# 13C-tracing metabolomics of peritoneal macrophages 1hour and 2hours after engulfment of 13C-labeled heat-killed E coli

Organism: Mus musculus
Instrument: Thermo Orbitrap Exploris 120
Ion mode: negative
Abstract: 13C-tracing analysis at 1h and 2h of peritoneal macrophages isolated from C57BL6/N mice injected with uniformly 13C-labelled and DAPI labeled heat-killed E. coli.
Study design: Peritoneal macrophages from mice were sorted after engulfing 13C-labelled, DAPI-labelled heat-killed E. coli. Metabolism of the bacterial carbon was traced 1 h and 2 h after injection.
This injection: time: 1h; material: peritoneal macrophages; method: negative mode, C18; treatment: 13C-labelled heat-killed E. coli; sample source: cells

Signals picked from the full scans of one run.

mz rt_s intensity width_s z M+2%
194.906 68 5.4e5 6 - -
160.893 68 1.4e5 12 - -
162.894 69 1.9e5 2 - -
112.986 69 3.5e5 3 - -
165.075 69 3.0e5 13 1 -
117.929 69 2.3e5 11 - -
80.917 70 3.8e5 3 - -
265.119 70 1.7e5 16 - -
162.893 70 1.9e5 10 - -
147.045 70 1.4e5 4 - -
127.001 71 4.4e5 6 - -
112.986 71 3.8e5 4 - -
96.970 72 3.2e5 4 - -
83.025 72 2.6e5 2 - -
89.024 72 1.3e5 6 - -
78.919 73 3.8e5 6 - -
103.040 73 2.5e5 3 - -
120.032 73 2.9e5 10 - -
101.024 74 1.3e5 3 - -
89.024 74 1.2e5 2 - -
127.001 74 4.2e5 3 - -
78.919 74 3.7e5 1 - -
235.109 75 2.1e5 13 1 -
103.040 75 2.3e5 3 - -
78.919 75 3.6e5 1 - -
96.970 76 2.8e5 2 - -
202.987 76 1.1e5 14 - -
98.025 76 9.7e4 31 - -
160.893 76 1.2e5 3 - -
127.001 77 4.2e5 5 - -
292.167 77 2.3e5 13 1 -
194.906 77 4.5e5 5 - -
80.917 77 3.7e5 5 - -
78.919 77 3.5e5 2 - -
101.024 77 1.3e5 11 - -
202.987 77 1.1e5 2 - -
83.025 77 2.9e5 13 - -
75.009 77 1.3e5 47 - -
143.916 77 1.5e5 2 - -
234.976 78 4.8e5 43 - -
89.024 78 1.2e5 6 - -
96.970 78 2.4e5 1 - -
162.893 79 1.8e5 4 - -
78.919 79 3.7e5 2 - -
143.916 80 1.5e5 1 - -
235.974 80 4.4e5 36 - -
120.032 80 2.6e5 1 - -
103.040 81 2.3e5 2 - -
160.893 81 1.3e5 3 - -
127.001 81 4.0e5 1 - -
194.906 82 3.9e5 1 - -
160.893 82 1.3e5 3 - -
202.987 82 1.2e5 5 - -
89.024 82 1.2e5 1 - -
116.972 82 9.3e4 8 - -
120.032 82 3.0e5 3 - -
159.894 82 1.2e5 20 - -
117.929 83 2.1e5 2 - -
162.893 83 1.9e5 5 - -
221.093 83 4.5e5 23 1 -
172.994 84 1.2e5 12 - -
103.040 84 2.4e5 2 - -
78.919 84 3.5e5 1 - -
177.968 85 2.0e5 21 - -
117.929 86 2.3e5 1 - -
115.040 86 9.9e4 20 1 -
78.919 86 3.5e5 6 - -
116.972 86 9.2e4 2 - -
162.893 87 1.7e5 1 - -
112.986 87 3.7e5 14 - -
96.970 87 2.1e5 4 - -
101.024 87 1.2e5 2 - -
160.893 87 1.2e5 2 - -
235.974 88 4.2e5 9 - -
162.893 88 1.7e5 1 - -
103.040 88 2.4e5 4 - -
101.024 88 1.3e5 2 - -
160.893 88 1.3e5 2 - -
126.965 89 4.2e5 2 - -
141.017 89 5.5e5 2 - -
162.893 89 1.7e5 2 - -
103.040 90 2.4e5 2 - -
194.906 90 4.0e5 11 - -
117.929 90 2.3e5 11 - -
112.986 91 3.5e5 4 - -
162.893 91 1.7e5 3 - -
235.974 91 4.3e5 3 - -
114.934 92 9.8e4 2 - -
160.893 92 1.2e5 12 - -
141.017 92 5.7e5 3 - -
68.014 92 1.1e5 7 - -
114.934 92 9.5e4 2 - -
80.917 93 3.7e5 1 - -
112.986 93 3.6e5 2 - -
78.919 93 3.5e5 3 - -
126.965 93 4.1e5 3 - -
143.916 93 1.8e5 20 - -
162.894 94 1.6e5 3 - -
120.032 94 2.8e5 3 - -
234.976 95 5.0e5 9 - -
101.024 95 1.3e5 2 - -
103.040 95 2.4e5 2 - -
83.025 95 2.2e5 5 - -
112.986 96 3.9e5 4 - -
174.955 96 1.2e5 61 - -
126.965 96 4.2e5 2 - -
101.024 96 1.4e5 3 1 -
80.917 96 3.6e5 2 - -
78.919 96 3.5e5 2 - -
120.032 96 2.7e5 2 - -
141.017 97 5.9e5 4 - -
194.906 98 3.0e5 4 - -
141.017 98 5.6e5 1 - -
126.965 98 4.2e5 1 - -
120.032 98 2.9e5 2 - -
221.958 99 1.7e5 61 - -
112.986 99 4.2e5 2 - -
78.919 99 3.5e5 2 - -
187.098 100 1.4e5 2 - -
849.392 100 1.0e5 1 - -
177.968 101 2.3e5 22 - -
202.987 101 1.6e5 24 - -
172.994 101 1.3e5 20 1 -
134.047 101 3.0e5 1 - -
784.150 101 1.3e5 1 - -
515.260 101 9.2e4 1 - -
887.087 101 4.3e5 1 - -
806.044 101 3.6e5 1 3 -
887.421 101 3.3e5 1 - -
83.025 101 2.9e5 4 - -
253.061 101 2.3e5 1 - -
887.755 101 1.8e5 1 - -
68.014 101 1.2e5 5 - -
229.156 101 9.3e5 1 1 -
489.197 101 3.4e5 1 - -
845.886 101 2.9e5 1 2 -
199.007 101 1.6e5 1 - -
286.177 102 2.3e5 3 1 -
784.919 102 2.2e5 1 2 -
274.120 102 1.5e5 1 - -
549.288 102 1.4e5 1 2 -
333.113 102 1.2e5 1 - -
331.177 102 1.1e5 2 - -
320.173 102 4.5e5 1 1 -
571.803 102 2.8e5 1 2 -
372.214 102 1.9e5 1 - -
277.119 102 1.2e5 1 - -
217.108 102 1.2e5 2 - -
284.162 102 1.2e5 1 - -
314.172 102 1.1e5 2 - -
247.119 102 9.4e4 1 - -
586.917 102 9.7e5 1 3 -
227.140 102 7.5e5 1 1 -
880.878 102 7.1e5 1 2 -
922.865 102 1.7e5 1 - -
201.113 102 1.6e5 2 - -
795.837 102 1.4e5 2 - -
922.464 102 1.3e5 2 - -
298.177 102 1.2e5 2 - -
328.188 102 1.2e5 2 - -
792.352 102 1.2e5 1 - -
321.095 102 6.5e5 1 - -
581.258 102 5.5e5 1 - -
260.104 102 3.9e5 1 - -
418.712 102 2.7e5 1 - -
767.357 102 2.2e5 1 - -
340.141 102 2.1e5 1 - -
268.059 102 1.7e5 1 - -
389.187 102 1.6e5 1 - -
358.198 102 1.4e5 1 - -
118.904 102 1.4e5 1 - -
343.199 102 1.3e5 1 - -
273.146 102 1.3e5 1 - -
359.184 102 1.2e5 1 - -
393.076 102 1.1e5 1 - -
767.859 102 1.0e5 1 - -
116.907 102 9.9e4 2 - -
273.098 103 4.0e5 2 - -
316.188 103 2.1e5 1 - -
375.166 103 1.9e5 2 - -
367.006 103 1.3e5 1 - -
691.353 103 1.3e5 2 2 -
605.604 103 1.2e5 1 - -
275.114 103 4.0e5 1 - -
533.154 103 2.0e5 1 - -
348.204 103 1.0e5 1 - -
303.139 103 9.1e5 1 1 -
259.119 103 6.7e5 1 1 18
634.274 103 4.4e5 1 3 -
611.310 103 3.8e5 1 2 -
951.915 103 3.0e5 1 2 -
905.058 103 2.9e5 1 3 -
212.002 103 2.6e5 1 - -
487.350 103 2.4e5 1 - -
344.219 103 2.4e5 1 1 -
257.103 103 2.0e5 2 - -
85.029 103 1.9e5 2 - -
839.919 103 1.6e5 1 - -
273.134 103 1.3e5 5 - -
446.241 103 1.3e5 1 - -
